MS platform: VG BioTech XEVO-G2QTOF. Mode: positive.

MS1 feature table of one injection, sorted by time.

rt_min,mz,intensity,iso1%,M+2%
3.94,629.190,1.4e2,-,-
3.95,163.133,3.8e2,-,-
3.95,314.138,3.6e2,-,-
3.95,370.260,2.2e2,-,-
3.95,141.090,2.1e2,-,-
3.95,586.179,1.8e2,-,-
3.95,223.129,1.7e2,-,-
3.95,167.110,1.6e2,-,-
3.95,192.151,1.6e2,-,-
3.96,223.135,1.6e2,-,-
3.96,192.140,1.5e2,-,-
3.96,169.084,1.4e2,-,-
3.97,171.990,1.7e2,-,-
3.97,489.171,1.4e2,-,-
3.97,143.043,1.3e2,-,-
3.97,571.215,2.3e2,-,-
3.97,155.109,1.9e2,-,-
3.97,210.163,1.8e2,-,-
3.98,253.137,1.5e2,-,-
3.98,192.148,1.4e2,-,-
3.98,183.104,1.4e2,-,-
3.98,387.200,2.4e2,-,-
3.98,834.287,2.1e2,-,-
3.99,210.155,2.2e2,-,-
3.99,130.011,1.7e2,-,-
3.99,169.972,1.6e2,-,-
3.99,207.137,4.4e2,-,-
3.99,535.155,2.2e2,-,-
3.99,363.137,2.2e2,-,-
3.99,163.139,1.6e2,-,-
3.99,113.964,1.6e2,-,-
3.99,449.101,1.5e2,-,-
3.99,154.990,1.5e2,-,-
3.99,348.204,1.4e2,-,-
3.99,206.082,2.9e2,-,-
3.99,169.978,2.9e2,-,-
3.99,344.144,2.4e2,-,-
3.99,344.085,1.4e2,-,-
3.99,837.310,1.3e2,-,-
4.00,128.951,3.3e2,-,-
4.00,130.967,3.2e2,-,-
4.00,341.067,1.5e2,-,-
4.00,94.044,1.3e2,-,-
4.00,182.985,2.3e2,-,-
4.00,135.081,1.7e2,-,-
4.00,147.116,1.5e2,-,-
4.00,167.105,1.4e2,-,-
4.00,202.948,1.3e2,-,-
4.00,632.226,2.9e2,-,-
4.00,112.017,2.3e2,-,-
4.00,251.166,2.1e2,-,-
4.00,141.957,2.0e2,-,-
4.00,252.090,1.3e2,-,-
4.01,582.167,4.0e2,-,-
4.01,582.140,1.9e2,-,-
4.01,129.020,1.2e2,-,-
4.01,652.239,1.4e2,-,-
4.01,341.059,1.2e2,-,-
4.02,857.346,1.9e2,40,-
4.02,235.172,1.3e2,-,-
4.02,219.111,2.7e2,-,-
4.02,344.154,2.2e2,-,-
4.02,677.283,1.5e2,-,-
4.02,199.992,1.3e2,-,-
4.03,112.018,2.5e2,-,-
4.03,465.115,2.0e2,-,-
4.03,348.208,1.7e2,-,-
4.03,130.965,4.4e2,-,-
4.03,837.293,3.4e2,31,39
4.03,355.105,3.1e2,-,-
4.03,284.128,2.9e2,-,-
4.03,535.145,2.3e2,-,-
4.03,139.112,1.5e2,-,-
4.03,449.110,2.7e2,-,-
4.03,611.180,1.5e2,-,-
4.03,191.104,1.3e2,-,-
4.04,344.082,1.5e2,-,-
4.04,573.283,1.3e2,-,-
4.04,157.998,4.2e2,-,-
4.04,181.124,2.5e2,-,-
4.04,171.993,2.1e2,-,-
4.04,163.033,1.9e2,-,-
4.04,227.162,1.8e2,-,-
4.04,182.984,1.8e2,-,-
4.04,130.007,2.9e2,-,-
4.04,227.166,2.2e2,-,-
4.04,777.254,1.8e2,-,-
4.05,309.117,1.4e2,-,-
4.05,333.132,1.2e2,-,-
4.05,110.020,4.2e2,-,-
4.06,143.038,1.8e2,-,-
4.06,116.072,1.7e2,-,-
4.06,109.102,1.4e2,-,-
4.07,202.952,1.3e2,-,-
4.07,302.043,3.2e2,-,-
4.07,518.017,1.4e2,-,-
4.10,533.250,1.3e2,-,-
4.12,288.054,3.8e2,-,-
4.12,371.207,2.9e2,-,-
4.12,448.110,2.8e2,-,-
4.13,133.103,3.6e2,-,-
4.13,448.090,3.4e2,-,-
4.14,625.172,1.5e2,-,-
4.15,544.051,1.6e2,-,-
4.15,143.041,1.5e2,-,-
4.16,165.125,1.3e2,-,-
4.16,175.142,1.3e2,-,-
4.16,130.050,1.3e2,-,-
4.17,175.149,2.7e2,-,-
4.17,411.145,2.5e2,-,-
4.17,822.279,2.1e2,-,-
4.17,840.322,1.3e2,-,-
4.18,653.157,3.8e2,-,-
4.18,158.956,3.4e2,-,-
4.18,643.174,2.6e2,-,-
4.18,181.119,1.5e2,-,-
4.18,130.964,3.0e2,-,-
4.18,821.259,1.5e2,-,-
4.18,190.956,1.3e2,-,-
4.18,672.181,1.3e2,-,-
4.19,315.132,3.2e2,-,-
4.19,822.307,1.4e2,-,-
4.19,672.151,1.4e2,-,-
4.19,110.016,2.9e2,-,-
4.19,613.206,2.7e2,-,-
4.19,292.152,1.7e2,-,-
4.19,102.011,1.7e2,-,-
4.19,90.505,1.2e2,-,-
4.20,199.988,2.2e2,-,-
4.21,834.247,2.7e2,-,-
4.21,613.182,2.3e2,-,-
4.21,154.989,1.8e2,-,-
4.21,288.049,1.6e2,-,-
4.21,233.111,1.4e2,-,-
4.21,835.264,3.4e2,57,-
4.21,653.167,2.3e2,-,-
4.21,112.016,2.3e2,-,-
4.22,581.197,4.0e2,-,-
4.22,549.174,1.6e2,-,-
4.22,163.110,1.4e2,-,-
4.22,188.957,1.3e2,-,-
4.25,171.989,2.1e2,-,-
4.25,589.053,1.7e2,-,-
4.25,197.120,1.4e2,-,-
4.25,301.035,3.2e2,-,-
4.25,169.975,2.7e2,-,-
4.25,706.237,1.6e2,-,-
4.26,112.016,3.2e2,-,-
4.26,792.335,2.9e2,-,-
4.26,141.955,1.3e2,-,-
4.26,625.166,3.2e2,-,-
4.26,225.146,2.2e2,-,-
4.26,405.132,1.9e2,-,-
4.26,405.116,1.8e2,-,-
4.26,355.107,1.4e2,-,-
4.27,109.101,2.5e2,-,-
4.27,182.985,2.2e2,-,-
4.28,163.042,2.0e2,-,-
4.28,129.020,1.5e2,-,-
4.28,387.195,1.4e2,-,-
4.29,151.110,3.8e2,-,-
4.29,501.214,3.1e2,-,-
4.29,547.213,1.7e2,-,-
4.30,225.153,2.4e2,-,-
4.31,767.135,2.2e2,-,-
4.31,141.088,2.2e2,-,-
4.31,657.185,1.4e2,-,-
4.33,511.198,3.7e2,-,-
4.33,656.163,3.0e2,-,-
4.34,483.195,3.7e2,-,-
4.34,465.109,2.0e2,-,-
4.34,512.192,1.5e2,-,-
4.34,169.087,1.4e2,-,-
4.34,202.950,1.2e2,-,-
4.35,207.137,2.3e2,-,-
4.35,173.135,2.2e2,-,-
4.35,147.932,1.5e2,-,-
4.35,130.008,3.0e2,-,-
4.35,551.103,2.0e2,-,-
4.35,135.080,1.5e2,-,-
4.35,595.191,1.5e2,-,-
4.35,183.141,1.5e2,-,-
4.35,153.126,1.4e2,-,-
4.38,450.123,3.9e2,-,-
4.38,130.967,3.8e2,-,-
4.38,405.126,3.8e2,-,-
4.38,149.130,3.2e2,-,-
4.38,182.989,1.8e2,-,-
4.40,149.134,3.7e2,-,-
4.40,424.121,1.9e2,-,-
4.40,563.199,1.6e2,-,-
4.40,130.051,1.5e2,-,-
4.41,469.148,2.3e2,-,-
4.41,181.119,1.7e2,-,-
4.41,169.979,1.5e2,-,-
4.41,178.087,2.1e2,-,-
4.41,788.221,1.4e2,-,-
4.41,269.140,1.3e2,-,-
4.42,375.234,2.4e2,-,-
4.42,213.188,1.4e2,-,-
4.43,649.235,3.9e2,-,-
4.44,210.154,3.8e2,-,-
4.44,744.739,2.9e2,-,-
4.44,251.129,2.3e2,-,-
4.44,171.994,1.8e2,-,-
4.44,745.333,1.8e2,-,-
4.44,197.119,1.6e2,-,-
4.44,155.105,1.3e2,-,-
4.45,371.212,2.9e2,-,-
4.45,499.197,2.8e2,-,-
4.45,186.953,2.7e2,-,-
4.45,745.139,2.5e2,-,-
4.45,287.051,2.1e2,-,-
4.46,499.184,1.8e2,-,-
4.46,233.119,1.3e2,-,-
4.46,169.122,1.6e2,-,-
4.46,565.227,1.3e2,-,-
4.46,154.990,1.3e2,-,-
4.47,583.222,3.6e2,-,-
4.47,398.146,1.6e2,-,-
4.47,606.251,1.3e2,-,-
4.48,163.037,2.8e2,-,-
4.48,186.956,2.6e2,-,-
4.48,141.956,2.0e2,-,-
4.48,143.038,1.5e2,-,-
4.48,199.986,1.4e2,-,-
4.48,450.115,1.3e2,-,-
4.49,110.019,4.1e2,-,-
4.49,149.046,2.5e2,-,-
4.49,271.057,4.0e2,-,-
4.49,171.992,1.5e2,-,-
4.49,606.280,1.4e2,-,-
4.52,135.080,3.8e2,-,-
4.52,372.206,2.2e2,-,-
4.52,182.984,1.8e2,-,-
4.52,414.241,1.7e2,-,-
4.52,147.119,1.4e2,-,-
4.54,169.978,2.4e2,-,-
4.56,778.262,3.8e2,-,-
4.56,207.135,2.0e2,-,-
4.57,465.129,2.5e2,-,-
4.57,125.096,1.9e2,-,-
4.57,184.983,1.9e2,-,-
4.57,121.100,1.6e2,-,-
4.57,817.224,1.6e2,-,-
4.57,405.125,1.6e2,-,-
4.57,579.195,1.5e2,-,-
4.57,113.963,1.4e2,-,-
4.58,433.123,2.2e2,-,-
4.58,143.106,1.3e2,-,-
4.59,535.097,4.0e2,-,-
4.59,706.222,4.4e2,20,-
4.59,186.953,1.9e2,-,-
4.60,112.020,2.5e2,-,-
4.60,149.929,1.4e2,-,-
4.60,182.989,1.2e2,-,-
4.60,211.138,1.2e2,-,-
4.61,464.108,3.0e2,-,-
4.61,128.954,2.1e2,-,-
4.61,707.239,1.8e2,-,-
4.61,650.231,2.3e2,-,-
4.61,235.167,1.7e2,-,-
4.61,678.247,1.6e2,-,-
4.62,835.294,2.8e2,-,-
4.62,171.991,2.0e2,-,-
4.62,197.112,1.3e2,-,-
4.62,112.017,4.2e2,-,-
4.62,834.240,2.5e2,-,-
4.62,608.289,4.0e2,-,-
4.62,171.148,1.7e2,-,-
4.63,836.287,2.9e2,-,-
4.63,125.096,1.8e2,-,-
4.63,237.146,1.2e2,-,-
4.63,137.098,1.2e2,-,-
4.63,777.264,2.0e2,-,-
4.63,184.987,1.7e2,-,-
4.63,211.134,1.7e2,-,-
4.63,183.100,1.5e2,-,-
4.63,154.989,1.3e2,-,-
4.63,112.019,3.5e2,-,-
4.63,182.985,2.3e2,-,-
4.63,186.954,2.1e2,-,-
4.63,565.216,1.9e2,-,-
4.63,111.520,1.3e2,-,-
4.64,625.148,2.4e2,-,-
4.64,128.950,2.3e2,-,-
4.64,822.304,2.1e2,53,-
4.64,625.160,2.8e2,-,-
4.64,197.117,2.1e2,-,-
4.64,231.048,1.9e2,-,-
4.65,119.087,2.8e2,-,-
4.65,236.145,2.8e2,-,-
4.65,604.253,1.8e2,-,-
4.65,163.040,1.6e2,-,-
4.65,465.184,1.6e2,-,-
4.68,777.243,2.5e2,-,-
4.68,125.095,2.3e2,-,-
4.68,89.506,2.3e2,-,-
4.68,253.138,1.7e2,-,-
4.68,147.931,1.4e2,-,-
4.68,590.284,2.5e2,-,-
4.68,173.156,2.3e2,-,-
4.68,433.113,1.7e2,-,-
4.68,609.159,1.5e2,-,-
4.68,193.126,1.3e2,-,-
4.68,536.230,1.3e2,-,-
4.69,130.008,2.3e2,-,-
4.69,236.139,1.9e2,-,-
4.69,154.990,1.6e2,-,-
4.69,308.091,1.2e2,-,-
4.70,182.959,1.4e2,-,-
4.70,514.280,3.0e2,24,-
4.70,153.128,2.0e2,-,-
4.70,188.958,1.4e2,-,-
4.71,173.153,2.5e2,-,-
4.71,149.930,1.6e2,-,-
4.71,535.225,3.8e2,-,-
4.71,616.170,1.4e2,-,-
4.71,233.151,1.3e2,-,-
4.72,175.148,2.9e2,-,-
4.72,877.984,2.9e2,-,-
4.72,528.192,1.5e2,-,-
4.72,141.091,1.3e2,-,-
4.72,837.288,1.3e2,-,-
4.72,186.950,1.2e2,-,-
4.73,606.272,1.9e2,-,-
4.73,816.276,1.6e2,-,-
4.73,143.040,1.6e2,-,-
4.73,563.213,1.5e2,-,-
4.73,121.102,1.4e2,-,-
4.73,235.171,1.3e2,-,-
4.73,545.203,4.1e2,39,-
4.73,625.156,2.5e2,-,-
4.73,636.248,1.7e2,-,-
4.74,209.153,3.0e2,-,-
4.74,705.237,2.1e2,-,-
4.74,457.207,3.6e2,-,-
4.74,527.184,2.9e2,-,-
4.74,643.165,2.3e2,-,-
4.74,620.240,1.7e2,-,-
4.75,834.296,2.8e2,-,-
4.75,877.570,2.1e2,-,-
4.75,449.100,2.7e2,-,-
4.75,878.181,1.8e2,-,-
4.76,634.230,3.2e2,-,-
4.76,877.776,2.5e2,-,-
4.76,186.956,2.4e2,-,-
4.76,692.234,2.2e2,-,-
4.76,620.258,1.8e2,-,-
4.76,509.163,1.4e2,-,-
4.77,237.150,3.8e2,-,-
4.77,509.186,2.5e2,-,-
4.77,821.289,2.1e2,-,-
4.77,188.956,1.3e2,-,-
4.77,143.109,1.3e2,-,-
4.78,110.020,3.0e2,-,-
4.78,130.007,2.3e2,-,-
4.78,219.139,1.5e2,-,-
4.79,560.398,2.4e2,-,-
4.79,433.121,1.4e2,-,-
4.83,527.193,3.8e2,-,-
4.83,837.303,2.9e2,-,-
4.83,661.262,2.2e2,-,-
4.83,449.117,1.7e2,-,-
4.84,837.275,4.1e2,-,-
4.84,543.765,3.6e2,-,-
4.84,630.187,1.8e2,-,-
4.85,519.205,3.4e2,-,-
4.87,467.243,4.3e2,-,-
4.87,816.270,1.3e2,-,-
4.88,544.258,1.5e2,-,-
4.88,762.278,1.3e2,-,-
4.89,130.010,2.1e2,-,-
4.89,808.320,1.7e2,-,-
4.89,182.983,1.5e2,-,-
4.89,155.105,1.2e2,-,-
4.90,90.506,1.6e2,-,-
4.91,690.252,3.2e2,-,-
4.91,689.253,2.4e2,-,-
4.91,779.273,2.3e2,-,-
4.91,147.932,1.4e2,-,-
4.91,359.282,3.6e2,-,-
4.91,818.272,2.8e2,-,-
4.91,147.929,1.2e2,-,-
4.92,689.221,3.2e2,-,-
4.92,209.149,2.7e2,-,-
4.92,511.199,1.9e2,-,-
4.92,163.042,1.6e2,-,-
4.92,359.267,1.6e2,-,-
4.92,305.243,1.4e2,-,-
4.92,655.180,1.6e2,-,-
4.92,836.301,1.6e2,-,-
4.93,581.211,2.7e2,-,-
4.93,195.137,1.9e2,-,-
4.93,529.214,1.5e2,-,-
4.93,573.192,1.3e2,-,-
4.93,611.174,2.9e2,-,-
4.93,321.246,2.3e2,-,-
4.94,421.188,3.8e2,-,-
4.94,495.146,1.7e2,-,-
